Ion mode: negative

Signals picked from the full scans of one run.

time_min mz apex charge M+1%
7.30 351.075 1.8e5 - -
7.30 275.041 1.7e5 - -
7.30 176.028 1.7e5 - -
7.30 393.049 9.8e4 - -
7.30 273.073 8.7e4 - -
7.30 279.073 8.4e4 - -
7.30 823.107 8.0e4 - -
7.30 321.028 5.5e4 - -
7.30 263.041 5.2e4 - -
7.30 237.062 5.1e4 - -
7.30 208.010 4.7e4 - -
7.30 442.074 4.6e4 - -
7.30 162.013 4.5e4 - -
7.30 348.039 4.4e4 - -
7.32 393.084 2.8e5 - -
7.32 361.023 1.1e5 - -
7.32 410.047 9.7e4 - -
7.32 317.016 9.4e4 - -
7.32 389.054 8.7e4 - -
7.32 375.039 7.9e4 - -
7.32 392.064 7.2e4 - -
7.32 333.028 6.7e4 - -
7.32 378.037 5.5e4 - -
7.32 350.079 4.8e4 - -
7.32 392.037 2.4e5 - -
7.32 270.102 1.6e5 - -
7.32 245.031 1.3e5 - -
7.32 104.035 9.8e4 - -
7.32 367.065 7.2e4 - -
7.32 130.051 7.0e4 - -
7.32 245.078 6.4e4 - -
7.32 232.047 6.3e4 - -
7.32 335.027 6.2e4 - -
7.32 341.037 5.6e4 - -
7.32 555.086 5.4e4 - -
7.32 407.029 5.1e4 - -
7.32 349.023 5.1e4 - -
7.32 112.040 5.1e4 - -
7.32 299.018 4.3e4 - -
7.35 114.020 4.1e5 - -
